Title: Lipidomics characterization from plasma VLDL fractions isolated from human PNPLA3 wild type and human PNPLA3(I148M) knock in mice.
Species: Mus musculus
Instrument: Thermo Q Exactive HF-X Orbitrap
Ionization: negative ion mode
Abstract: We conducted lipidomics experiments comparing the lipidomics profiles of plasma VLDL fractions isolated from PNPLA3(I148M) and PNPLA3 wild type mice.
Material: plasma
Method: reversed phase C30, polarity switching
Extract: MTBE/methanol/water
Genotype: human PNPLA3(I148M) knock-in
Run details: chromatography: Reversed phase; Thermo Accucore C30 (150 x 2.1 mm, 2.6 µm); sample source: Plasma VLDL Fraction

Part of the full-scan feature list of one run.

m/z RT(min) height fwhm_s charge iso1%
844.9478 4.33 5.8e4 18 - -
353.9547 4.35 4.9e4 12 - -
658.8192 4.36 6.4e4 16 - -
250.9805 4.36 5.7e4 51 - -
357.9046 4.38 6.7e4 6 - -
460.8917 4.38 5.7e4 10 - -
472.9111 4.39 5.6e4 5 - -
590.8983 4.39 5.2e4 14 - -
632.8820 4.39 4.2e4 8 - -
235.9193 4.41 6.1e4 14 - -
490.8585 4.41 5.3e4 5 - -
534.8659 4.41 4.7e4 5 - -
348.8574 4.42 6.0e4 14 - -
349.8731 4.42 6.0e4 10 - -
285.9092 4.47 6.6e4 20 - -
494.8528 4.47 5.4e4 17 - -
242.1765 4.47 5.4e4 22 - -
486.9520 4.48 8.6e4 55 - -
346.8599 4.48 7.1e4 68 - -
556.8709 4.48 5.7e4 25 - -
224.8895 4.50 1.2e5 49 - -
392.8196 4.50 6.2e4 19 - -
231.0481 4.50 3.9e4 8 - -
244.0554 4.52 5.1e4 18 - -
230.0415 4.52 5.0e4 9 - -
426.8866 4.52 4.4e4 6 - -
221.8004 4.52 4.0e4 7 - -
248.9493 4.53 1.8e5 10 - -
225.9082 4.53 9.4e4 28 - -
249.1146 4.53 5.7e4 10 - -
248.8304 4.54 8.5e4 27 - -
229.0079 4.54 6.0e4 8 - -
316.9608 4.54 5.2e4 15 - -
249.2140 4.56 6.6e4 10 - -
490.8588 4.59 6.6e4 8 - -
326.2703 4.60 1.4e5 8 - -
504.8780 4.60 4.2e4 19 - -
505.9035 4.63 5.6e4 21 - -
230.9560 4.63 5.5e4 17 - -
371.1188 4.63 5.1e4 10 - -
201.0989 4.63 4.5e4 17 - -
658.8190 4.65 6.7e4 17 - -
353.9549 4.68 5.7e4 8 - -
243.0602 4.68 5.7e4 18 - -
212.9789 4.70 6.9e4 27 - -
250.1598 4.70 6.5e4 26 - -
242.1765 4.70 5.6e4 9 - -
494.8527 4.70 4.0e4 15 - -
522.9099 4.71 8.0e4 101 - -
248.8267 4.71 7.9e4 20 - -
540.9234 4.71 6.3e4 11 - -
235.9192 4.71 6.3e4 11 - -
348.8574 4.71 5.1e4 8 - -
247.7949 4.72 6.4e4 19 - -
548.8830 4.72 5.2e4 9 - -
227.0282 4.75 7.7e4 35 - -
244.0551 4.75 6.2e4 13 - -
223.7978 4.75 4.8e4 9 - -
492.8559 4.77 6.7e4 15 - -
588.8350 4.77 6.7e4 32 - -
349.8729 4.77 4.1e4 8 - -
316.0962 4.78 6.3e4 12 - -
251.0916 4.83 7.0e4 20 - -
480.9607 4.84 7.3e4 36 - -
229.0081 4.84 6.6e4 16 - -
347.8758 4.84 4.8e4 12 - -
636.8777 4.84 4.5e4 15 - -
470.9130 4.84 3.9e4 11 - -
472.9109 4.87 5.9e4 15 - -
346.9973 4.89 8.0e4 50 - -
638.8126 4.89 6.0e4 11 - -
548.8825 4.89 5.6e4 8 - -
235.9192 4.90 7.2e4 17 - -
540.9239 4.90 6.9e4 14 - -
262.9896 4.90 6.8e4 33 - -
301.5257 4.90 5.2e4 30 - -
316.9609 4.90 4.5e4 13 - -
588.8353 4.92 7.0e4 18 - -
212.9649 4.92 6.1e4 158 - -
294.9541 4.92 5.4e4 12 - -
505.9036 4.92 5.1e4 9 - -
571.8923 4.92 5.0e4 7 - -
285.9093 4.96 6.3e4 4 - -
250.1599 4.96 5.8e4 11 - -
247.7951 4.96 5.1e4 16 - -
415.9252 4.98 4.9e4 12 - -
517.9214 4.98 4.8e4 11 - -
229.0509 4.99 6.2e4 20 - -
508.8691 4.99 3.9e4 6 - -
248.8301 5.01 8.2e4 24 - -
556.8705 5.01 7.5e4 46 - -
576.8827 5.01 6.9e4 12 - -
353.9545 5.01 5.5e4 11 - -
460.8918 5.01 5.2e4 6 - -
212.9789 5.02 7.1e4 44 - -
634.8808 5.02 5.6e4 10 - -
357.9047 5.04 4.9e4 8 - -
201.0988 5.05 4.4e4 11 - -
574.8178 5.07 4.7e4 9 - -
362.9414 5.08 4.2e4 14 - -
304.9143 5.11 7.0e4 5 - -
294.9539 5.11 6.5e4 7 - -
212.9105 5.11 5.6e4 47 - -
508.8932 5.14 9.0e4 90 - -
492.8558 5.14 7.2e4 30 - -
590.8979 5.14 6.6e4 19 - -
371.1191 5.14 6.2e4 12 - -
248.9283 5.14 5.9e4 7 - -
644.8051 5.14 5.4e4 11 - -
230.0414 5.14 5.2e4 7 - -
242.1766 5.16 6.9e4 18 - -
576.8825 5.16 6.4e4 10 - -
452.9230 5.19 6.0e4 7 - -
496.8688 5.19 5.8e4 7 - -
480.9609 5.20 6.0e4 6 - -
638.8129 5.20 5.5e4 8 - -
548.8828 5.20 5.2e4 12 - -
248.8265 5.21 6.3e4 14 - -
460.8921 5.21 5.4e4 12 - -
224.8869 5.23 1.2e5 26 - -
621.8680 5.23 7.9e4 21 - -
844.9478 5.23 7.6e4 22 - -
634.8807 5.23 7.5e4 30 - -
316.0960 5.23 5.3e4 8 - -
542.8530 5.26 7.3e4 70 - -
584.8408 5.26 5.3e4 12 - -
247.7951 5.27 6.4e4 15 - -
235.9193 5.27 6.1e4 14 - -
472.9108 5.27 6.0e4 12 - -
554.9386 5.27 5.9e4 14 - -
505.9036 5.27 5.1e4 11 - -
690.7828 5.27 4.7e4 6 - -
532.9318 5.27 4.2e4 10 - -
248.7295 5.29 8.8e4 6 - -
642.8071 5.29 7.8e4 27 - -
248.9494 5.30 1.9e5 4 - -
353.9549 5.30 5.8e4 13 - -
212.8817 5.32 1.7e5 4 - -
236.9300 5.32 1.7e5 5 - -
362.8757 5.32 1.1e5 12 - -
347.8761 5.32 9.6e4 10 - -
250.9805 5.32 8.9e4 37 - -
272.0507 5.32 8.5e4 54 - -
349.8734 5.32 5.7e4 13 - -
201.0989 5.32 5.0e4 17 - -
229.0509 5.33 5.9e4 7 - -
607.8524 5.33 5.1e4 5 - -
226.9656 5.35 9.5e4 52 - -
334.0263 5.37 5.0e4 10 - -
480.9612 5.37 4.4e4 4 - -
616.8702 5.40 8.4e4 41 - -
588.8354 5.40 7.3e4 32 - -
494.8528 5.40 6.1e4 26 - -
371.8762 5.40 5.8e4 10 - -
224.8892 5.41 1.0e5 25 - -
540.9242 5.41 5.1e4 9 - -
249.1181 5.42 8.2e4 79 - -
548.8827 5.44 5.9e4 9 - -
572.8219 5.44 5.3e4 12 - -
301.5243 5.44 4.4e4 10 - -
602.8535 5.45 8.4e4 46 - -
486.9520 5.45 6.8e4 17 - -
230.0415 5.45 5.1e4 14 - -
245.9890 5.45 4.2e4 5 - -
621.8680 5.47 6.8e4 26 - -
472.9110 5.47 5.0e4 18 - -
569.8676 5.48 5.5e4 12 - -
532.9313 5.48 5.1e4 7 - -
623.8644 5.48 4.2e4 5 - -
294.9540 5.48 4.1e4 7 - -
590.8980 5.50 6.2e4 41 - -
584.8414 5.50 4.7e4 10 - -
372.9019 5.51 5.6e4 6 - -
362.9412 5.51 5.3e4 9 - -
638.8130 5.53 7.3e4 33 - -
642.8070 5.55 7.7e4 43 - -
688.7876 5.55 5.2e4 27 - -
574.8185 5.55 4.7e4 10 - -
371.1191 5.58 6.4e4 26 - -
225.9082 5.59 1.4e5 8 - -
348.8591 5.59 1.1e5 5 - -
242.1765 5.59 8.8e4 51 - -
229.0505 5.59 7.0e4 9 - -
304.9145 5.59 6.8e4 31 - -
392.8201 5.59 4.5e4 7 - -
257.9395 5.61 1.4e5 7 - -
285.9092 5.61 7.7e4 9 - -
316.0964 5.61 5.5e4 7 - -
347.8757 5.62 7.7e4 7 - -
602.8534 5.62 6.6e4 12 - -
460.8923 5.63 7.2e4 17 - -
243.0607 5.63 6.2e4 20 - -
504.8777 5.63 4.8e4 38 - -
222.8976 5.65 6.0e4 9 - -
312.9197 5.66 6.2e4 13 - -
208.0725 5.68 6.5e4 36 - -
600.9197 5.68 5.6e4 16 - -
636.8776 5.69 6.0e4 11 - -
349.8736 5.69 5.5e4 18 - -
582.8819 5.69 5.3e4 6 - -
415.9246 5.69 4.3e4 6 - -
576.8821 5.72 6.5e4 15 - -
548.9478 5.72 4.6e4 11 - -
239.9028 5.72 4.5e4 6 - -
508.8932 5.77 6.2e4 25 - -
251.0916 5.77 5.9e4 15 - -
384.9484 5.78 4.7e4 6 - -
634.8808 5.80 6.2e4 20 - -
201.0989 5.80 4.3e4 10 - -
610.8426 5.81 8.6e4 84 - -
229.0500 5.83 6.8e4 7 - -
472.9110 5.83 6.7e4 9 - -
505.9037 5.84 4.4e4 11 - -
262.9896 5.86 6.3e4 15 - -
219.0984 5.87 8.3e4 93 - -
346.9971 5.90 7.4e4 35 - -
460.8915 5.92 5.0e4 12 - -
248.9387 5.93 1.9e5 10 - -
556.8708 5.93 6.6e4 33 - -
248.8263 5.93 6.4e4 8 - -
844.9487 5.93 6.0e4 22 - -
230.0415 5.93 5.4e4 30 - -
588.8354 5.95 6.0e4 19 - -
353.9546 5.96 5.8e4 11 - -
540.9244 5.96 5.2e4 6 - -
250.1600 5.98 7.2e4 40 - -
334.0265 5.98 4.9e4 10 - -
249.1204 6.02 7.0e4 25 - -
638.8127 6.02 6.8e4 8 - -
688.7864 6.05 5.3e4 19 - -
248.9493 6.07 1.9e5 17 - -
424.8886 6.07 1.2e5 13 - -
250.9806 6.07 1.1e5 17 - -
392.8195 6.07 7.9e4 9 - -
262.9897 6.07 6.1e4 7 - -
239.0670 6.07 4.5e4 9 - -
212.8818 6.08 1.7e5 4 - -
236.9297 6.08 1.2e5 7 - -
225.9083 6.08 1.1e5 4 - -
668.8424 6.08 7.8e4 17 - -
229.0080 6.08 7.7e4 33 - -
346.8599 6.08 7.3e4 11 - -
393.9430 6.08 4.2e4 5 - -
227.0281 6.10 7.7e4 74 - -
243.0603 6.10 4.7e4 5 - -
247.7949 6.11 6.5e4 30 - -
474.9079 6.11 4.1e4 9 - -
235.9192 6.14 6.5e4 8 - -
494.8530 6.14 6.0e4 23 - -
600.9193 6.14 4.5e4 10 - -
224.8877 6.16 1.3e5 24 - -
208.0725 6.17 7.6e4 24 - -
616.8699 6.17 7.0e4 30 - -
573.8912 6.17 4.8e4 17 - -
243.0607 6.22 5.5e4 8 - -
590.8978 6.22 4.7e4 5 - -
316.0964 6.25 6.8e4 35 - -
346.9973 6.26 6.1e4 14 - -
225.9080 6.28 5.9e4 11 - -
294.9538 6.29 9.4e4 9 - -
452.9230 6.29 7.9e4 19 - -
430.9280 6.29 4.3e4 6 - -
638.8119 6.32 7.5e4 11 - -
262.9896 6.34 6.2e4 13 - -
480.9608 6.35 6.9e4 35 - -
301.5260 6.38 5.7e4 11 - -
393.9435 6.38 5.5e4 21 - -
666.8450 6.38 4.7e4 9 - -
230.9560 6.43 7.2e4 30 - -
212.9790 6.43 6.9e4 45 - -
522.9105 6.43 6.3e4 14 - -
251.0917 6.44 8.1e4 6 - -
299.0979 6.46 5.3e4 10 - -
440.8891 6.47 5.9e4 8 - -
210.8837 6.48 1.6e5 6 - -
212.8815 6.48 1.4e5 6 - -
634.8809 6.50 1.2e5 45 - -
844.9480 6.50 7.9e4 16 - -
247.7948 6.51 6.5e4 16 - -
568.8929 6.53 1.6e5 85 - -
584.8407 6.53 1.1e5 30 - -
249.1179 6.53 8.5e4 34 - -
424.8883 6.53 5.8e4 16 - -
554.8739 6.54 1.9e5 77 - -
548.9483 6.54 7.1e4 11 - -
670.8389 6.54 6.1e4 10 - -
484.9550 6.56 1.5e5 86 - -
644.8043 6.56 1.1e5 14 - -
540.9238 6.56 1.1e5 30 - -
668.8423 6.56 9.5e4 101 - -
229.0502 6.56 8.5e4 12 - -
250.1599 6.56 7.9e4 17 - -
587.9065 6.56 7.2e4 12 - -
571.8932 6.56 5.8e4 15 - -
534.9314 6.57 1.1e5 96 - -
250.9804 6.57 1.1e5 54 - -
316.0962 6.57 1.1e5 17 - -
548.8827 6.57 8.9e4 24 - -
550.9448 6.59 1.4e5 17 - -
466.9449 6.59 1.1e5 14 - -
325.1845 6.59 1.0e5 62 - -
248.8303 6.59 1.0e5 19 - -
362.9413 6.59 5.7e4 7 - -
657.8265 6.59 5.0e4 9 - -
514.9214 6.60 1.2e5 26 - -
590.8979 6.60 1.0e5 67 - -
239.0671 6.60 6.4e4 9 - -
494.8722 6.60 5.2e4 7 - -
492.8560 6.62 1.0e5 95 - -
690.7837 6.62 8.8e4 18 - -
301.5258 6.62 5.8e4 12 - -
229.0082 6.62 4.9e4 7 - -
572.8219 6.63 8.0e4 16 - -
227.0280 6.63 7.1e4 10 - -
230.0415 6.63 6.0e4 10 - -
472.9112 6.65 7.9e4 29 - -
353.9547 6.65 6.5e4 12 - -
542.8531 6.68 9.9e4 48 - -
354.3023 6.68 9.6e4 5 - -
505.9038 6.69 6.4e4 8 - -
490.8586 6.71 9.3e4 48 - -
532.9319 6.71 5.4e4 12 - -
248.9369 6.72 1.4e5 11 - -
666.8443 6.72 7.7e4 12 - -
243.0604 6.72 6.0e4 7 - -
540.8579 6.74 1.7e5 58 - -
598.9222 6.74 8.8e4 44 - -
522.9102 6.74 7.4e4 31 - -
553.8797 6.74 6.1e4 11 - -
554.9392 6.75 7.8e4 33 - -
838.9496 6.75 6.7e4 31 - -
256.9554 6.77 8.7e4 9 - -
212.9649 6.77 6.6e4 15 - -
249.9639 6.79 1.0e5 16 - -
369.8785 6.79 7.3e4 7 - -
504.8795 6.79 7.1e4 11 - -
621.8675 6.81 9.0e4 41 - -
359.1082 6.81 7.2e4 28 - -
636.8779 6.82 8.2e4 38 - -
688.9581 6.82 8.0e4 11 - -
574.8178 6.82 7.2e4 18 - -
589.9045 6.82 7.0e4 13 - -
443.1505 6.82 6.1e4 6 - -
472.9360 6.84 1.1e5 52 - -
736.5866 6.84 7.9e4 13 1 65
638.8130 6.85 1.2e5 84 - -
346.9974 6.85 1.0e5 30 - -
334.0264 6.85 7.5e4 31 - -
590.8320 6.85 6.9e4 46 - -
235.9193 6.85 5.8e4 8 - -
219.0984 6.87 8.2e4 84 - -
299.0980 6.87 6.2e4 9 - -
201.0988 6.87 5.2e4 7 - -
571.8936 6.88 7.7e4 22 - -
470.9131 6.88 6.6e4 15 - -
399.9602 6.88 5.5e4 13 - -
236.1057 6.88 5.0e4 9 - -
660.8179 6.88 4.5e4 11 - -
652.8292 6.90 1.7e5 74 - -
458.8946 6.90 1.1e5 54 - -
585.9096 6.90 6.3e4 8 - -
414.9850 6.91 5.0e4 12 - -
229.0504 6.93 1.0e5 16 - -
229.0082 6.93 6.5e4 11 - -
554.9391 6.94 7.1e4 14 - -
249.1167 6.96 1.0e5 32 - -
262.9896 6.96 9.8e4 108 - -
470.9392 6.97 1.9e5 78 - -
566.8926 6.97 6.6e4 17 - -
587.9067 6.97 6.5e4 20 - -
536.8643 6.99 1.5e5 69 - -
552.9424 6.99 1.2e5 35 - -
224.8802 6.99 1.0e5 9 - -
607.8523 6.99 8.9e4 11 - -
573.8912 6.99 8.6e4 26 - -
744.5994 6.99 7.3e4 8 - -
508.8928 7.00 1.1e5 8 - -
248.8307 7.00 1.0e5 85 - -
600.9192 7.00 8.5e4 27 - -
548.8830 7.00 8.1e4 59 - -
619.8702 7.00 5.7e4 9 - -
210.8838 7.02 1.1e5 16 - -
362.8763 7.02 4.2e4 5 - -
666.8457 7.03 8.7e4 14 - -
504.8776 7.03 6.3e4 10 - -
243.0605 7.03 6.2e4 19 - -
610.8430 7.05 1.4e5 38 - -
253.1450 7.05 5.3e4 12 - -
482.9578 7.06 1.5e5 67 - -
456.8980 7.06 9.8e4 70 - -
486.9522 7.06 8.7e4 55 - -
536.9294 7.08 1.7e5 89 - -
616.8704 7.08 1.2e5 86 - -
248.8268 7.08 9.7e4 29 - -
346.9974 7.08 9.5e4 54 - -
201.0988 7.08 7.7e4 36 - -
494.8717 7.08 4.9e4 10 - -
236.9298 7.09 7.9e4 55 - -
369.8786 7.09 6.6e4 6 - -
225.8970 7.09 6.3e4 6 - -
